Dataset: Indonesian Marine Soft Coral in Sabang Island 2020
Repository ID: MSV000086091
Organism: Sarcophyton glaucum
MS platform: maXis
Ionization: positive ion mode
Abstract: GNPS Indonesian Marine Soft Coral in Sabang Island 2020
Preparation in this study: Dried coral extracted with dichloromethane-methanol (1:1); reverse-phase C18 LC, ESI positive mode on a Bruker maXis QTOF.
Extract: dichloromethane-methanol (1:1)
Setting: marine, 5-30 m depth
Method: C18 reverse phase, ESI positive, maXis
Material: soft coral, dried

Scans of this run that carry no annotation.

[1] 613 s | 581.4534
m/z,rel_int
107.061,10
121.077,9
225.062,22
262.243,9
269.175,15
275.185,13
323.190,73
324.190,17
325.206,172
326.208,34
327.220,120
328.225,28
525.426,10
578.440,29
578.502,11
579.437,456
581.452,999

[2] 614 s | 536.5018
m/z,rel_int
94.038,20
250.240,81
256.251,39
262.240,999
263.244,229
264.246,22
280.253,188
281.255,39
518.492,28

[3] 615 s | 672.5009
m/z,rel_int
352.253,261
353.257,72
416.254,999
417.257,273
418.255,57
672.500,202

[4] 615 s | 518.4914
m/z,rel_int
93.042,20
94.039,45
119.062,20
250.241,84
251.244,20
256.251,43
262.241,999
263.245,172
280.251,165
281.256,40
518.488,25

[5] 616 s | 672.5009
m/z,rel_int
218.137,27
352.253,313
353.258,81
416.254,999
417.257,264
418.256,67
672.501,161

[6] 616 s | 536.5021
m/z,rel_int
94.038,29
245.214,23
250.240,77
256.250,28
262.241,999
263.243,176
264.247,26
280.253,158
281.254,31
518.492,21

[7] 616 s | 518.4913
m/z,rel_int
93.043,87
95.059,91
107.026,37
119.061,42
121.077,52
122.070,34
123.059,33
133.077,33
148.064,33
149.074,62
171.099,39
177.071,33
221.103,35
250.242,102
261.174,91
262.241,999
263.243,227
265.252,41
280.250,244
281.254,50
289.133,40
311.286,33
459.342,44
500.476,82
501.478,41
515.364,93
516.356,91
516.410,80

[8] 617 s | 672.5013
m/z,rel_int
218.138,29
352.254,298
353.259,110
416.254,999
417.256,270
418.254,67
608.503,74
609.501,45
669.525,38
670.497,30
672.500,334

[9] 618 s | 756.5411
m/z,rel_int
147.994,16
184.056,18
246.136,25
256.122,18
262.242,17
274.134,28
292.146,27
302.127,31
320.140,146
321.142,26
361.264,15
362.265,13
471.329,21
472.268,24
497.305,15
498.314,17
501.313,20
584.394,58
585.405,17
644.417,58
645.414,26
696.521,103
697.524,58
752.539,47
753.544,197
754.542,55
754.610,24
756.541,999

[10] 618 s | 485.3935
m/z,rel_int
105.045,59
107.060,50
154.992,28
177.070,31
240.182,64
253.206,31
311.139,28
351.165,29
371.788,30
483.242,40
483.417,28
485.393,999

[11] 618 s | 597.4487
m/z,rel_int
109.076,20
159.101,22
185.112,25
281.178,26
313.202,98
314.209,40
339.187,68
339.224,39
340.188,39
341.200,415
342.204,90
343.216,232
344.218,52
499.372,24
529.423,29
531.441,29
537.427,31
538.433,24
539.442,42
541.423,28
569.459,28
579.437,25
594.461,22
594.545,105
595.433,999
595.540,46
597.449,993

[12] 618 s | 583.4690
m/z,rel_int
95.060,28
159.098,29
323.187,23
324.193,57
325.205,179
326.208,48
327.221,201
328.224,43
329.197,27
558.030,28
563.439,43
580.439,152
580.641,26
581.277,43
581.453,999
583.466,765

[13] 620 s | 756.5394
m/z,rel_int
97.072,13
147.097,19
147.993,24
161.115,18
203.165,22
292.147,15
320.138,58
347.211,12
362.267,14
471.323,84
472.260,26
472.333,17
495.291,24
496.294,30
497.309,19
498.308,48
499.307,17
584.394,44
644.420,50
645.417,23
689.489,12
696.516,54
697.518,40
698.528,16
752.537,93
753.543,339
754.545,92
756.539,999

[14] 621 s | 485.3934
m/z,rel_int
123.018,25
129.046,23
147.099,37
153.069,25
165.106,38
181.064,46
237.099,45
253.199,26
277.121,24
278.140,26
325.205,32
355.186,29
381.158,35
483.336,30
485.392,999

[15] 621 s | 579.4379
m/z,rel_int
81.041,30
107.060,23
147.097,22
151.051,35
163.093,22
185.115,32
196.078,152
213.146,23
229.183,30
285.207,25
301.202,25
307.195,26
319.177,26
321.175,116
322.187,41
323.189,419
324.189,67
325.204,437
326.210,114
327.219,387
328.232,37
347.176,30
463.300,32
464.306,64
511.407,28
576.431,393
577.430,395
579.440,999

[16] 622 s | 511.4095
m/z,rel_int
144.077,14
157.081,15
163.052,18
179.048,21
219.083,13
226.197,21
235.190,14
253.252,20
254.235,102
255.241,20
256.249,36
267.105,20
281.288,15
282.268,103
283.255,53
299.295,28
341.204,21
356.377,37
357.372,21
383.202,14
508.582,92
509.261,31
509.394,183
509.447,14
509.580,35
511.409,999

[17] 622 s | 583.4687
m/z,rel_int
93.043,14
95.059,18
107.060,18
121.076,15
161.111,10
173.116,12
282.271,18
295.194,22
299.186,11
299.298,13
325.205,215
326.208,62
327.186,29
327.221,282
328.192,14
328.224,73
329.235,108
330.243,50
537.422,14
558.019,11
580.442,84
580.631,11
581.290,16
581.454,500
583.470,999

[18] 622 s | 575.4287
m/z,rel_int
93.042,6
109.077,5
119.060,10
121.078,6
145.080,6
159.099,8
191.012,9
196.075,7
257.179,6
317.196,5
317.239,9
321.169,15
323.188,29
335.249,12
339.179,5
351.170,44
352.175,6
447.234,6
463.298,226
464.301,59
465.304,14
511.408,6
572.435,15
573.391,23
573.445,54
575.427,999

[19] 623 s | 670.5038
m/z,rel_int
95.061,11
147.098,12
147.992,22
193.069,14
209.063,10
334.118,10
352.252,22
355.180,12
383.210,15
384.213,9
385.227,12
416.256,77
417.256,16
417.306,16
428.243,10
446.249,96
447.252,29
558.374,235
559.379,66
560.382,17
560.498,14
609.492,9
611.443,12
667.433,14
667.513,65
668.537,48
668.585,50
670.503,999

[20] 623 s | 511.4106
m/z,rel_int
93.044,22
136.069,23
163.050,22
164.061,25
181.069,42
181.104,22
226.204,21
237.105,25
254.237,101
256.250,68
282.270,72
283.251,59
284.320,23
299.298,63
310.302,22
341.202,25
356.382,101
419.206,22
508.580,152
509.240,33
509.306,30
509.395,68
509.581,65
511.409,999

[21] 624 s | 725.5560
m/z,rel_int
74.068,9
137.038,7
147.099,9
215.164,9
293.125,8
313.260,7
331.258,9
337.265,16
339.175,8
347.245,7
419.249,10
467.297,10
469.310,319
470.316,98
471.318,18
555.435,7
582.456,7
593.511,39
594.517,7
657.540,7
666.505,7
685.437,19
686.435,7
722.566,31
723.544,31
725.557,999

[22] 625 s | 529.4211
m/z,rel_int
107.060,29
109.077,37
121.076,31
123.057,37
163.091,30
197.060,28
212.150,72
255.107,31
268.192,32
273.175,37
274.203,37
275.187,34
276.257,76
283.248,49
363.170,30
371.116,30
377.223,31
514.359,33
527.298,36
527.398,108
529.421,999

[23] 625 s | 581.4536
m/z,rel_int
107.059,26
109.075,22
111.092,28
121.079,33
133.078,24
145.080,34
147.099,23
159.097,44
175.094,22
177.109,21
282.269,55
313.168,24
323.188,267
324.187,52
325.205,208
326.207,64
327.221,187
328.225,23
329.187,23
329.239,43
578.432,50
578.459,47
578.581,25
578.661,22
579.349,46
579.440,999
579.591,25
581.452,926

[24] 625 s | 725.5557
m/z,rel_int
147.094,10
337.263,18
338.266,8
469.311,380
470.312,101
471.315,10
472.316,9
593.511,32
594.516,15
662.515,8
665.511,12
667.509,9
685.436,35
686.440,13
710.540,8
722.540,33
722.600,15
723.544,33
725.555,999

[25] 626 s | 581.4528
m/z,rel_int
107.060,25
119.063,24
121.077,27
133.081,22
135.095,25
149.077,22
157.082,23
173.115,37
262.242,37
297.190,31
323.187,195
324.195,63
325.205,147
326.208,50
327.180,33
327.221,157
328.227,23
329.233,38
523.407,31
578.422,53
578.490,55
578.656,21
579.344,21
579.440,956
581.453,999

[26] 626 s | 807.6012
m/z,rel_int
95.059,13
121.079,12
125.072,11
181.069,12
183.100,11
184.056,11
196.053,13
197.062,11
235.080,11
299.155,12
371.201,26
527.355,15
543.393,10
572.492,15
573.468,10
587.452,17
676.588,10
678.603,14
725.559,18
741.596,11
747.592,11
793.565,13
803.632,21
804.593,40
804.628,45
804.685,22
805.601,67
807.601,999

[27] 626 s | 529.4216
m/z,rel_int
121.079,8
135.098,9
145.077,9
147.094,12
157.076,11
159.097,8
179.090,14
181.064,8
205.103,8
209.062,13
213.147,9
251.154,9
256.251,21
259.230,11
273.173,13
275.191,17
276.255,58
277.259,10
294.270,23
334.298,9
429.331,18
527.267,20
527.337,8
527.402,39
529.421,999

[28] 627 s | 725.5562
m/z,rel_int
104.080,8
135.093,9
317.164,9
337.263,11
469.310,372
470.314,106
471.314,9
551.328,8
593.513,19
685.434,18
686.437,8
722.541,23
722.622,10
723.560,25
725.556,999

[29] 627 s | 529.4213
m/z,rel_int
107.055,11
109.074,14
121.079,13
122.078,12
145.080,10
149.109,13
161.111,17
176.094,10
209.065,9
213.148,11
256.250,21
274.182,11
274.207,9
275.183,16
276.258,89
277.165,11
294.274,20
403.307,23
417.329,9
429.326,41
526.438,18
527.405,35
529.421,999

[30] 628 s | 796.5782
m/z,rel_int
104.081,256
105.084,27
124.977,31
132.079,89
184.056,999
185.059,65
257.217,23
725.559,47
726.566,24
793.560,27
794.607,28
796.574,896

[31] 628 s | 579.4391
m/z,rel_int
81.042,44
93.046,48
111.020,33
121.075,42
133.078,55
137.073,32
147.096,53
149.074,47
159.098,51
167.065,34
175.130,55
203.126,32
262.241,97
280.253,49
287.227,42
298.262,33
321.170,57
323.188,302
324.201,73
325.205,345
326.206,59
327.189,49
327.220,48
339.182,31
576.430,71
577.420,538
577.476,142
579.436,999

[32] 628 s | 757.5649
m/z,rel_int
83.058,28
95.059,19
135.096,23
147.096,24
149.113,35
161.115,27
163.129,18
184.057,42
255.199,27
341.319,19
347.216,66
349.268,26
361.268,21
375.246,36
381.340,27
383.361,30
471.327,293
472.327,131
473.331,21
474.353,23
501.357,19
515.376,27
645.437,27
754.535,44
754.573,44
754.617,38
755.584,122
757.565,999

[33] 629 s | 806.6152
m/z,rel_int
184.057,8
496.322,6
803.612,9
804.614,9
806.615,999

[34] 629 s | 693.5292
m/z,rel_int
353.227,6
369.339,6
411.267,24
412.271,8
562.524,7
651.478,7
690.532,8
690.595,5
691.499,10
691.527,10
693.529,999

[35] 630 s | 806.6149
m/z,rel_int
184.057,5
496.322,6
803.596,12
804.612,7
806.614,999

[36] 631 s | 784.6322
m/z,rel_int
96.054,25
121.077,24
133.078,24
247.229,35
259.229,165
260.233,41
264.260,33
276.257,999
277.260,250
278.269,25
294.268,92
310.301,38
328.313,195
329.314,49
394.360,46
395.368,24
406.364,39
424.373,202
425.374,47
574.553,29
586.555,341
587.558,144
588.565,110
589.576,34
604.566,195
605.568,86
766.624,127
767.628,86

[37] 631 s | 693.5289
m/z,rel_int
411.267,40
412.274,9
562.521,5
651.483,8
690.539,6
691.564,5
693.529,999

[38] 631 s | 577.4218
m/z,rel_int
107.060,11
121.076,14
129.048,11
135.057,11
137.113,22
147.096,15
149.037,13
149.075,17
149.111,11
159.096,13
163.057,26
173.081,20
175.059,11
199.133,11
321.174,49
323.191,82
324.194,13
325.204,151
327.222,18
339.184,83
340.191,17
463.297,14
574.400,11
574.449,21
574.525,23
575.430,68
575.528,11
577.421,999

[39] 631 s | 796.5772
m/z,rel_int
104.081,242
128.119,28
132.079,92
184.055,999
185.059,65
251.151,22
357.188,22
381.147,20
468.326,21
664.584,21
793.506,23
793.549,37
793.619,28
794.596,36
794.648,30
796.575,941

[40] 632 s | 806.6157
m/z,rel_int
184.055,6
496.321,6
499.342,8
803.605,24
804.592,14
804.679,7
806.615,999

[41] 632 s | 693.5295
m/z,rel_int
196.152,9
217.177,6
224.188,14
317.239,6
354.226,7
391.279,7
411.266,54
438.299,8
439.294,8
494.494,7
562.520,6
563.522,6
630.547,17
631.556,6
651.478,7
652.477,6
675.553,8
690.427,5
690.500,8
691.528,19
693.529,999

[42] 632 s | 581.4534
m/z,rel_int
95.058,8
123.059,6
133.080,7
145.081,5
163.055,6
173.115,5
321.173,6
323.189,232
324.192,56
325.205,206
326.208,45
327.184,7
327.220,36
329.244,9
578.428,52
578.508,7
578.563,5
578.657,10
579.332,7
579.436,221
579.583,6
581.453,999

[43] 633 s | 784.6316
m/z,rel_int
175.130,37
184.055,60
259.228,193
260.234,59
276.257,999
277.258,244
294.268,60
328.310,165
375.245,86
394.359,36
403.277,75
406.364,47
424.373,133
425.378,59
499.332,36
574.552,65
586.559,255
587.557,232
588.570,126
589.567,45
604.565,157
605.565,97
766.630,133
767.634,57
781.549,57
781.589,56
782.599,38
784.634,117

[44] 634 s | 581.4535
m/z,rel_int
135.093,8
137.072,8
145.078,9
147.093,10
251.111,8
282.270,18
299.195,8
321.174,8
323.189,260
324.193,66
325.204,242
326.206,42
327.181,17
327.218,46
328.190,10
328.226,9
339.184,11
341.201,11
537.461,10
538.469,9
578.423,86
578.584,12
578.657,20
579.352,16
579.437,285
579.582,9
579.670,13
581.453,999

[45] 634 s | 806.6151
m/z,rel_int
107.062,9
133.083,9
149.112,8
184.056,8
196.061,7
210.172,12
226.939,13
237.104,7
333.159,8
460.340,8
496.320,7
499.346,18
555.398,8
631.455,8
663.520,8
678.596,10
679.620,7
738.562,11
739.569,16
743.556,7
785.587,8
786.620,10
803.508,12
803.591,52
803.894,9
804.599,58
804.878,8
806.617,999

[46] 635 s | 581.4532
m/z,rel_int
95.058,22
105.045,15
109.075,16
123.015,16
135.094,16
145.082,14
157.080,17
159.099,20
196.078,37
205.142,14
282.274,27
295.178,17
301.202,17
322.174,14
323.188,200
324.197,47
325.204,312
326.211,45
327.219,120
328.226,24
329.198,20
329.237,20
537.456,15
578.433,56
578.586,23
578.655,36
579.441,679
581.452,999

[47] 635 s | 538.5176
m/z,rel_int
252.256,114
253.262,30
264.257,999
265.259,190
282.268,152
283.272,45
520.509,27
536.614,24

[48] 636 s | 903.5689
m/z,rel_int
503.242,100
504.248,45
521.246,41
522.259,26
537.248,176
538.256,362
539.260,132
565.245,283
566.253,123
567.256,62
581.275,125
582.282,50
606.251,30
607.254,193
608.261,86
624.258,83
625.266,999
626.273,407
627.266,90
628.276,22
799.552,32
835.461,30
885.555,251
886.559,204
887.570,68
900.677,35
901.702,31
903.568,990

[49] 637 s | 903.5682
m/z,rel_int
503.242,88
504.241,65
521.253,112
522.250,26
537.249,200
538.258,376
539.260,147
547.229,36
565.246,284
566.248,153
567.247,44
579.261,27
581.273,80
606.245,45
607.254,209
608.263,87
624.255,106
625.266,999
626.269,386
627.275,85
800.566,25
801.570,25
835.470,44
885.558,317
886.561,217
887.561,55
901.659,32
903.568,894

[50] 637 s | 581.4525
m/z,rel_int
181.061,24
282.265,50
295.177,42
301.202,57
323.189,298
324.190,44
325.205,276
326.209,56
327.218,107
328.221,26
537.458,41
578.435,34
578.482,32
578.593,35
578.658,36
579.339,21
579.440,999
581.451,687

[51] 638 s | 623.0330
m/z,rel_int
274.922,39
289.930,48
290.922,57
291.929,39
309.209,103
309.952,51
331.944,99
351.957,43
369.233,111
393.964,160
413.971,130
415.968,103
455.982,134
457.977,45
475.993,206
477.985,279
478.983,52
540.005,863
541.012,85
558.017,262
559.014,43
563.439,70
565.455,75
619.523,56
620.526,41
621.455,78
621.509,46
623.034,999
